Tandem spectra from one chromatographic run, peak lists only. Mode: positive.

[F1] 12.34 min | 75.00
strong (>30%): 59.0494
medium (5-30%): 53.0032 53.0395 60.0493 60.0810 61.0321 69.0448 72.0808
weak (<5%): 51.0228 52.0304 55.0545 57.0484 58.8672 73.0653

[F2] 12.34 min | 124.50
strong (>30%): 58.0655 59.0498 118.0859
medium (5-30%): 57.0581 59.0738 65.0382 72.0823 73.0647 77.0386 91.0552 92.0506 95.0455 109.0118 121.0303

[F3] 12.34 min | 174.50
strong (>30%): 55.0541 84.9578 91.0521 105.0680 120.0781 128.0602 135.0415 135.1030 149.0226 161.0610 163.0364 163.1239 169.0895 170.0990

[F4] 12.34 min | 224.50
strong (>30%): 81.0690 95.0854 149.0238 159.0638 165.0551 180.1727 205.1602 208.1705
medium (5-30%): 93.0675 121.0662 129.0690 161.1321 179.1438 185.1170

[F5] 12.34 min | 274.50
strong (>30%): 149.0233
medium (5-30%): 150.0268 205.0876 266.1709
weak (<5%): 57.0694 121.0298 151.0746 239.1281 252.1381 255.1180 262.2383 270.2814

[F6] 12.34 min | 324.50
strong (>30%): 314.2365
medium (5-30%): 85.0288 227.1165 241.1003 255.1125 255.1612 277.2236 287.1400 296.1404 297.1374 314.1560 315.1438 315.2381 316.2433

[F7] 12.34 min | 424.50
strong (>30%): 59.0481 112.8928 175.1338 229.1433 388.2073 402.2328 404.2332 407.2480 409.1900 411.2101 412.2305 413.1247 413.2635 414.2889

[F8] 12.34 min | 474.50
strong (>30%): 203.0022 301.0361 341.0165 429.0914 445.1176 446.1148 463.2676 464.2720
medium (5-30%): 439.0649 439.2875 447.1181 457.1898 459.1664 460.1807

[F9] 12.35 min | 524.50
strong (>30%): 281.0548 282.0510 415.0381 503.1121 504.2708 505.2747 515.2614 519.1501
medium (5-30%): 412.2863 501.2627 502.2606 512.2601 517.3135 520.1551

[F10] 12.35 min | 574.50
strong (>30%): 133.0870 357.2842 551.2484 553.2385 554.2590 555.2731 557.2398 557.3970 561.2568 561.4757 563.3077 564.2846 567.2368 568.2429

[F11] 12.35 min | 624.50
strong (>30%): 355.0703 414.2986 415.3022 432.3079 450.3185 607.2814 610.1784 611.1818
medium (5-30%): 433.3144 590.3340 608.1246 608.3381 612.1853 618.3925

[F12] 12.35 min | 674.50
strong (>30%): 664.3089 665.3119
medium (5-30%): 429.0845 488.2758 650.3210 651.3219 652.3195 653.3224 655.2916 657.2392 660.4034 663.2961 666.3054 667.3373

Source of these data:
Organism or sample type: Homo sapiens
Acquired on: TripleTOF 5600+
This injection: clinical group: NASH with hepatocellular carcinoma; material: serum; method: SWATH positive mode
Study: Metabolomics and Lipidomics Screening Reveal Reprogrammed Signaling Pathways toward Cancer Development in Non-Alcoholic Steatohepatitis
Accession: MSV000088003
